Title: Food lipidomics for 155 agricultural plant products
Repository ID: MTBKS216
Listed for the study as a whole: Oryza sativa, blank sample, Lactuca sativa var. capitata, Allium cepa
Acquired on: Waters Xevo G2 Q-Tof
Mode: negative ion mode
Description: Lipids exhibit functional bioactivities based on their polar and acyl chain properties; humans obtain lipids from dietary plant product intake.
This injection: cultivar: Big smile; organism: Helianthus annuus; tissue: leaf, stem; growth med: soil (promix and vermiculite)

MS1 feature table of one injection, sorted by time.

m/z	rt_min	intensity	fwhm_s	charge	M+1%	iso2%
109.0404	3.39	6.6e2	8	-	-	-
790.4792	3.41	4.0e2	7	-	-	-
805.4902	3.41	3.1e2	7	-	-	-
691.4303	3.41	2.3e2	5	-	-	-
789.4854	3.42	6.7e2	5	-	-	-
180.8392	3.42	5.9e2	26	-	-	-
635.4519	3.42	5.1e2	6	1	48	-
624.4444	3.42	4.0e2	8	-	-	-
144.8785	3.42	1.9e2	9	-	-	-
997.5526	3.45	7.1e2	3	-	-	-
693.4449	3.45	4.8e2	4	1	51	-
800.5406	3.46	5.9e2	5	-	-	-
838.4251	3.46	4.5e2	4	-	-	-
695.4608	3.46	4.4e2	15	-	-	-
672.4683	3.46	2.1e2	7	-	-	-
1096.5469	3.52	6.5e2	8	-	-	-
1025.5812	3.52	1.6e2	5	-	-	-
840.4469	3.55	7.3e2	7	-	-	-
1585.0012	3.55	5.7e2	6	-	-	-
356.3259	3.59	4.6e2	10	-	-	-
887.3615	3.62	3.7e2	12	-	-	-
671.4691	3.64	2.7e2	8	-	-	-
828.5142	3.66	7.2e2	8	-	-	-
890.5295	3.66	5.4e2	8	-	-	-
693.4576	3.66	3.8e2	15	-	-	-
1513.9949	3.66	2.0e2	11	-	-	-
798.5336	3.69	7.2e2	11	-	-	-
144.8787	3.77	3.9e2	20	-	-	-
935.5092	3.81	2.6e2	6	-	-	-
838.5466	3.84	6.0e2	11	-	-	-
100.9360	3.84	3.5e2	12	-	-	-
786.5231	3.84	3.2e2	15	-	-	-
1400.0187	3.87	6.0e2	5	-	-	-
707.4554	3.87	1.8e2	8	-	-	-
180.8355	3.90	5.0e2	14	-	-	-
988.6060	3.90	4.9e2	6	-	-	-
320.7179	3.90	2.8e2	14	-	-	-
772.5266	3.93	6.3e2	10	-	-	-
758.5019	3.93	3.3e2	22	-	-	-
144.8821	3.93	1.6e2	13	-	-	-
724.5138	3.94	5.2e2	11	-	-	-
1469.0396	3.97	3.6e2	7	-	-	-
1470.0138	3.97	3.0e2	12	-	-	-
1580.1133	3.97	2.2e2	14	-	-	-
813.5242	4.00	5.1e2	10	-	-	-
696.4678	4.00	2.9e2	10	-	-	-
1585.0972	4.00	2.7e2	6	-	-	-
1496.0438	4.04	5.6e2	8	1	61	-
693.4447	4.04	2.0e2	16	-	-	-
1522.0915	4.04	2.0e2	10	-	-	-
671.4604	4.07	3.2e2	16	-	-	-
853.5730	4.10	5.7e2	4	-	-	-
124.0509	4.10	3.3e2	5	-	-	-
833.5040	4.10	1.9e2	8	-	-	-
109.0399	4.12	6.8e2	15	-	-	-
844.5507	4.12	2.4e2	11	-	-	-
764.5287	4.13	5.4e2	5	-	-	-
158.9731	4.13	4.3e2	12	-	-	-
1584.1071	4.13	3.2e2	4	-	-	-
1563.0889	4.13	2.7e2	5	-	-	-
788.5273	4.14	7.0e2	2	-	-	-
919.6445	4.14	4.8e2	5	-	-	-
1465.0307	4.16	1.7e2	4	-	-	-
1469.0354	4.18	6.1e2	6	-	-	-
726.5013	4.18	3.0e2	7	1	72	-
837.5687	4.18	2.1e2	11	-	-	-
761.5209	4.18	1.6e2	8	-	-	-
937.5336	4.20	4.2e2	5	-	-	-
802.7221	4.20	3.0e2	10	-	-	-
1583.1157	4.20	2.1e2	13	-	-	-
950.5085	4.22	5.9e2	9	-	-	-
1581.1085	4.22	5.5e2	6	-	-	-
142.8835	4.22	2.3e2	5	-	-	-
778.5571	4.22	1.7e2	8	-	-	-
941.6086	4.24	4.9e2	5	-	-	-
1499.0839	4.24	3.6e2	10	1	110	-
854.5077	4.24	3.2e2	8	-	-	-
843.5797	4.24	2.6e2	8	-	-	-
144.8801	4.26	2.4e2	12	-	-	-
853.5542	4.26	2.3e2	9	-	-	-
1586.1280	4.28	4.7e2	8	1	56	-
712.4805	4.28	1.8e2	11	-	-	-
130.0428	4.28	1.7e2	9	-	-	-
857.5804	4.31	2.2e2	11	-	-	-
967.5044	4.32	6.5e2	5	-	-	-
100.9352	4.32	5.0e2	11	-	-	-
983.5089	4.32	5.0e2	5	1	71	-
845.5622	4.32	3.5e2	9	-	-	-
758.5010	4.32	3.2e2	11	-	-	-
1507.0978	4.32	2.1e2	4	-	-	-
822.5261	4.32	1.9e2	9	-	-	-
811.5605	4.34	5.7e2	8	-	-	-
819.5462	4.34	5.5e2	9	-	-	-
933.6586	4.34	4.9e2	7	-	-	-
850.5873	4.34	4.8e2	8	-	-	-
1524.0866	4.34	3.8e2	5	-	-	-
842.5788	4.34	3.7e2	6	-	-	-
776.5599	4.34	3.5e2	4	-	-	-
843.6015	4.34	2.3e2	7	-	-	-
870.5530	4.34	2.2e2	7	-	-	-
880.5316	4.36	3.7e2	8	-	-	-
672.4661	4.36	3.6e2	5	-	-	-
1584.1261	4.37	4.3e2	6	-	-	-
813.5735	4.37	3.0e2	5	-	-	-
669.4583	4.37	2.8e2	10	-	-	-
846.5678	4.37	2.8e2	8	-	-	-
696.4761	4.37	2.7e2	2	-	-	-
854.6016	4.38	6.5e2	8	-	-	-
693.4532	4.38	4.4e2	9	-	-	-
1583.1205	4.38	2.4e2	5	-	-	-
100.9312	4.40	4.3e2	16	-	-	-
991.6481	4.41	2.6e2	6	-	-	-
1006.5386	4.42	4.9e2	9	-	-	-
972.5124	4.42	2.5e2	4	-	-	-
979.6071	4.42	2.2e2	2	-	-	-
971.4958	4.44	7.2e2	9	-	-	-
933.4900	4.44	5.1e2	6	-	-	-
999.5116	4.44	2.7e2	7	-	-	-
1096.3908	4.45	4.7e2	7	-	-	-
1051.4353	4.45	3.1e2	6	-	-	-
987.5418	4.45	1.9e2	7	-	-	-
1085.3614	4.47	4.7e2	6	-	-	-
983.5128	4.47	3.3e2	7	-	-	-
1015.5264	4.47	2.6e2	8	-	-	-
197.8101	4.49	5.9e2	7	-	-	-
953.9138	4.49	4.9e2	7	-	-	-
1045.5070	4.49	2.8e2	5	-	-	-
1053.4438	4.49	2.3e2	5	-	-	-
944.4935	4.51	7.5e2	8	-	-	-
716.5253	4.51	6.9e2	3	-	-	-
1019.5087	4.51	5.1e2	9	-	-	-
1018.5331	4.51	4.2e2	8	-	-	-
717.5197	4.51	3.8e2	10	-	-	-
945.4839	4.51	2.7e2	7	-	-	-
1027.5535	4.51	2.3e2	7	-	-	-
219.8453	4.51	2.0e2	5	-	-	-
1052.5539	4.51	1.6e2	10	-	-	-
829.5895	4.52	7.2e2	8	-	-	-
993.5188	4.52	4.6e2	10	-	-	-
994.5068	4.52	3.8e2	9	-	-	-
1023.5238	4.52	3.3e2	8	-	-	-
1020.5261	4.53	5.7e2	6	-	-	-
976.5249	4.53	2.6e2	9	-	-	-
758.4928	4.55	3.1e2	5	-	-	-
949.6731	4.56	4.3e2	4	-	-	-
158.9746	4.56	4.2e2	12	-	-	-
649.4655	4.56	1.6e2	3	-	-	-
821.5718	4.56	4.8e2	2	-	-	-
815.5467	4.57	7.5e2	4	-	-	-
829.5775	4.57	5.8e2	4	-	-	-
714.5070	4.58	6.9e2	3	-	-	-
824.5486	4.58	4.4e2	7	-	-	-
990.5590	4.58	1.7e2	2	-	-	-
846.6323	4.59	5.8e2	4	-	-	-
819.5396	4.59	2.2e2	7	-	-	-
810.5314	4.59	1.6e2	3	-	-	-
142.8849	4.59	1.6e2	7	-	-	-
692.4415	4.59	1.6e2	5	-	-	-
800.5428	4.59	5.5e2	7	1	53	-
843.5757	4.59	4.0e2	7	-	-	-
775.5722	4.59	2.7e2	4	-	-	-
863.6286	4.59	2.6e2	6	-	-	-
812.5538	4.59	2.0e2	8	-	-	-
847.5964	4.60	5.3e2	6	-	-	-
851.5957	4.60	5.3e2	4	-	-	-
836.6077	4.60	3.7e2	3	-	-	-
898.5796	4.60	3.2e2	8	-	-	-
485.2863	4.60	2.3e2	6	-	-	-
882.5585	4.62	5.2e2	4	-	-	-
672.4675	4.62	4.1e2	8	-	-	-
833.5899	4.62	3.8e2	4	-	-	-
800.6201	4.62	3.5e2	5	-	-	-
771.5769	4.63	5.3e2	3	-	-	-
848.5867	4.63	3.8e2	5	-	-	-
852.5849	4.63	2.4e2	4	-	-	-
945.5650	4.63	1.8e2	7	-	-	-
770.5644	4.64	5.6e2	5	-	-	-
669.4453	4.65	3.5e2	11	-	-	-
814.5612	4.65	2.3e2	6	-	-	-
860.6033	4.65	1.9e2	2	-	-	-
847.5783	4.67	7.0e2	6	-	-	-
697.4784	4.67	6.4e2	7	-	-	-
818.5856	4.67	4.8e2	5	-	-	-
793.5401	4.67	3.4e2	3	-	-	-
883.5594	4.67	2.7e2	8	-	-	-
869.5977	4.67	2.0e2	6	-	-	-
820.5595	4.68	7.1e2	7	-	-	-
598.5107	4.68	6.3e2	4	-	-	-
158.9781	4.68	5.1e2	10	-	-	-
791.5352	4.68	2.8e2	5	-	-	-
124.0532	4.68	2.7e2	2	-	-	-
144.8813	4.68	2.3e2	10	-	-	-
142.8806	4.68	2.0e2	7	-	-	-
1275.8742	4.70	6.3e2	4	-	-	-
1014.5384	4.70	5.7e2	4	-	-	-
1017.5183	4.70	2.9e2	6	-	-	-
1015.5296	4.70	2.8e2	5	-	-	-
669.4528	4.70	2.3e2	7	-	-	-
1060.5843	4.70	1.9e2	7	-	-	-
1039.5408	4.70	1.7e2	5	-	-	-
1001.5346	4.71	6.5e2	8	-	-	-
1005.5291	4.71	5.3e2	6	1	77	-
1020.5211	4.71	4.7e2	8	-	-	-
123.0548	4.71	2.1e2	4	-	-	-
1018.5365	4.73	4.3e2	4	-	-	-
1069.4888	4.73	3.8e2	8	-	-	-
1049.5557	4.73	2.1e2	6	-	-	-
971.5232	4.74	6.7e2	6	-	-	-
1003.4677	4.74	6.6e2	5	-	-	-
1005.4867	4.74	5.5e2	6	-	-	-
975.5175	4.74	5.1e2	6	-	-	-
805.5923	4.74	4.2e2	5	-	-	-
1010.5628	4.74	2.8e2	6	-	-	-
1063.5164	4.74	2.5e2	8	-	-	-
977.5209	4.74	1.7e2	5	-	-	-
1023.4614	4.76	2.1e2	5	-	-	-
1025.5390	4.76	1.7e2	7	-	-	-
956.5241	4.77	5.4e2	3	-	-	-
960.6998	4.77	3.8e2	8	-	-	-
1111.4540	4.77	3.7e2	7	-	-	-
979.5115	4.77	3.6e2	4	-	-	-
996.4952	4.78	6.5e2	6	-	-	-
932.5020	4.78	4.8e2	4	-	-	-
696.4663	4.78	3.0e2	9	-	-	-
673.4833	4.78	2.2e2	6	-	-	-
869.6050	4.78	1.8e2	3	-	-	-
768.5510	4.79	6.1e2	6	1	70	-
818.5662	4.79	2.3e2	8	-	-	-
903.6527	4.81	5.6e2	6	-	-	-
874.6545	4.81	5.3e2	5	-	-	-
918.6006	4.81	4.9e2	4	-	-	-
991.5117	4.81	2.3e2	4	-	-	-
914.5942	4.83	2.7e2	4	-	-	-
890.6530	4.83	2.7e2	5	-	-	-
1042.5583	4.83	1.6e2	7	-	-	-
694.4484	4.86	2.8e2	5	-	-	-
858.6030	4.86	2.4e2	4	-	-	-
826.5585	4.86	4.6e2	13	-	-	-
847.5852	4.86	2.4e2	7	-	-	-
123.0556	4.86	2.3e2	2	-	-	-
882.5753	4.86	2.1e2	2	-	-	-
142.8832	4.86	2.0e2	5	-	-	-
999.5218	4.87	5.2e2	12	-	-	-
805.5816	4.87	4.2e2	3	-	-	-
694.4586	4.87	3.7e2	7	-	-	-
672.4686	4.87	3.3e2	6	-	-	-
993.5097	4.87	3.2e2	4	-	-	-
841.5777	4.87	3.1e2	4	-	-	-
187.9453	4.87	1.9e2	2	-	-	-
846.5842	4.87	1.6e2	3	-	-	-
970.5419	4.87	4.0e2	2	-	-	-
825.5454	4.87	1.9e2	1	-	-	-
814.5578	4.88	6.1e2	4	-	-	-
971.4998	4.88	2.4e2	2	-	-	-
101.9366	4.88	2.3e2	3	-	-	-
1049.5125	4.88	1.9e2	2	-	-	-
134.0359	4.88	1.7e2	5	-	-	-
998.5216	4.88	7.3e2	10	-	-	-
669.4517	4.88	4.8e2	4	1	43	-
485.2830	4.88	1.8e2	7	-	-	-
693.4504	4.89	7.2e2	20	-	-	-
828.5741	4.89	4.5e2	2	-	-	-
824.5538	4.89	4.3e2	3	-	-	-
840.5729	4.89	5.9e2	3	-	-	-
927.6180	4.89	3.2e2	2	-	-	-
744.5624	4.89	3.0e2	4	-	-	-
691.4291	4.89	2.6e2	3	-	-	-
471.3837	4.89	1.9e2	2	-	-	-
971.5251	4.90	2.0e2	1	-	-	-
987.4807	4.90	5.4e2	3	-	-	-
926.5035	4.90	4.2e2	3	-	-	-
800.5365	4.90	4.1e2	3	1	44	-
195.8119	4.90	2.4e2	2	-	-	-
1050.4971	4.91	7.0e2	4	-	-	-
696.4683	4.91	6.8e2	3	-	-	-
927.4914	4.91	3.2e2	1	-	-	-
959.6349	4.91	2.2e2	6	-	-	-
928.6511	4.91	5.3e2	3	-	-	-
836.6172	4.91	5.0e2	4	-	-	-
958.6435	4.91	4.4e2	2	-	-	-
976.5207	4.91	3.1e2	3	-	-	-
440.4121	4.91	2.7e2	3	-	-	-
988.4841	4.92	5.8e2	3	-	-	-
913.6707	4.92	3.1e2	3	-	-	-
949.5204	4.92	2.5e2	3	1	94	-
954.5072	4.93	6.1e2	4	-	-	-
187.9416	4.93	1.8e2	4	-	-	-
812.5387	4.93	1.7e2	4	-	-	-
439.4130	4.94	7.3e2	6	-	-	-
798.6448	4.94	6.8e2	2	-	-	-
1049.5012	4.94	4.9e2	3	-	-	-
804.5783	4.94	4.5e2	6	-	-	-
986.5236	4.94	2.8e2	2	-	-	-
1011.5390	4.94	2.5e2	4	-	-	-
837.6107	4.94	1.6e2	3	-	-	-
876.6149	4.94	4.8e2	3	-	-	-
858.6342	4.94	3.7e2	2	-	-	-
197.8098	4.94	3.2e2	3	-	-	-
896.6085	4.94	3.2e2	3	1	89	-
1014.5082	4.94	3.2e2	2	-	-	-
829.5909	4.94	3.0e2	3	-	-	-
958.6232	4.95	5.2e2	3	-	-	-
120.0586	4.95	2.9e2	1	-	-	-
123.0563	4.95	2.2e2	3	-	-	-
835.6316	4.95	5.7e2	5	-	-	-
841.5572	4.95	2.7e2	3	-	-	-
670.4542	4.95	2.5e2	2	-	-	-
741.5336	4.95	2.2e2	2	-	-	-
798.5507	4.96	2.5e2	3	-	-	-
701.5597	4.96	2.5e2	3	-	-	-
1001.5408	4.96	2.2e2	3	-	-	-
900.5992	4.96	2.1e2	3	-	-	-
974.7073	4.96	4.6e2	4	-	-	-
896.6194	4.96	3.0e2	2	-	-	-
869.6172	4.96	2.6e2	2	-	-	-
972.5066	4.97	4.4e2	1	-	-	-
967.5180	4.97	2.1e2	3	-	-	-
101.9343	4.97	2.0e2	1	-	-	-
231.9324	4.97	1.8e2	2	-	-	-
1012.5540	4.97	3.0e2	3	-	-	-
697.4678	4.97	2.6e2	2	-	-	-
199.8062	4.97	2.4e2	3	-	-	-
987.4658	4.97	2.1e2	2	-	-	-
886.6600	4.97	1.6e2	2	-	-	-
803.5694	4.98	4.4e2	4	-	-	-
975.7114	4.98	4.0e2	4	-	-	-
768.5541	4.98	2.5e2	5	-	-	-
1002.5437	4.98	2.4e2	3	-	-	-
824.5481	4.98	2.4e2	2	-	-	-
673.4839	4.98	2.2e2	4	-	-	-
533.4511	4.98	2.0e2	3	-	-	-
989.5145	4.98	2.0e2	2	-	-	-
829.5798	4.99	3.1e2	2	-	-	-
841.5815	4.99	3.0e2	6	-	-	-
1000.5220	4.99	3.2e2	6	-	-	-
959.4861	4.99	1.6e2	3	-	-	-
159.9743	4.99	1.9e2	3	-	-	-
696.4683	5.00	3.6e2	4	-	-	-
999.5163	5.00	6.7e2	4	-	-	-
691.4353	5.00	6.5e2	2	-	-	-
672.4737	5.00	5.6e2	4	-	-	-
800.5584	5.00	4.8e2	2	-	-	-
803.5612	5.00	3.0e2	3	-	-	-
956.5390	5.00	2.9e2	3	-	-	-
516.4178	5.00	2.0e2	2	-	-	-
932.6433	5.00	1.9e2	2	-	-	-
158.9721	5.01	6.3e2	2	-	-	-
180.8372	5.01	4.7e2	4	-	-	-
195.8056	5.01	2.6e2	2	-	-	-
1007.5295	5.01	2.0e2	2	-	-	-
962.5002	5.01	1.6e2	3	-	-	-
1011.5580	5.01	4.3e2	7	-	-	-
814.5660	5.01	4.3e2	3	1	46	-
594.4338	5.01	4.2e2	4	-	-	-
981.5314	5.01	3.8e2	4	-	-	-
996.7024	5.02	5.9e2	2	-	-	-
803.5509	5.02	5.6e2	2	-	-	-
515.4120	5.02	4.9e2	4	-	-	-
928.6236	5.02	3.5e2	3	-	-	-
1000.5424	5.02	3.1e2	2	-	-	-
948.6069	5.02	2.3e2	3	-	-	-
995.5394	5.02	1.8e2	4	-	-	-
985.5169	5.02	1.6e2	1	-	-	-
893.6676	5.02	4.7e2	3	-	-	-
914.6812	5.02	3.7e2	3	-	-	-
854.5938	5.02	3.1e2	2	-	-	-
1014.5231	5.02	2.8e2	3	-	-	-
983.5293	5.02	2.5e2	3	-	-	-
912.6864	5.03	5.4e2	3	-	-	-
917.6583	5.03	2.5e2	4	-	-	-
1014.5320	5.04	3.6e2	3	-	-	-
559.4725	5.04	2.8e2	3	-	-	-
843.5917	5.04	2.1e2	3	-	-	-
904.6746	5.04	2.1e2	3	-	-	-
1009.4932	5.04	1.8e2	5	-	-	-
868.6192	5.05	4.1e2	4	-	-	-
142.8771	5.05	3.3e2	4	-	-	-
638.5071	5.05	1.9e2	4	-	-	-
918.6808	5.05	4.2e2	3	-	-	-
1000.5198	5.05	3.8e2	2	-	-	-
1006.5139	5.05	3.4e2	3	-	-	-
877.6680	5.05	2.6e2	3	1	52	-
134.0319	5.05	2.2e2	2	-	-	-
974.5354	5.05	1.6e2	4	-	-	-
919.6546	5.05	1.6e2	2	-	-	-
824.5532	5.05	1.6e2	3	-	-	-
840.5683	5.06	6.7e2	2	-	-	-
180.8363	5.06	6.6e2	3	-	-	-
945.5029	5.06	3.4e2	3	-	-	-
673.4767	5.06	3.2e2	4	-	-	-
123.0559	5.06	2.8e2	3	-	-	-
870.6506	5.06	2.5e2	3	-	-	-
829.5794	5.07	2.7e2	5	-	-	-
827.5650	5.07	1.7e2	5	-	-	-
972.5327	5.07	6.2e2	3	-	-	-
867.6459	5.07	5.7e2	2	-	-	-
663.3912	5.07	5.2e2	2	-	-	-
968.5472	5.07	1.8e2	3	-	-	-
842.5848	5.08	5.0e2	3	-	-	-
1009.5530	5.08	2.0e2	5	-	-	-
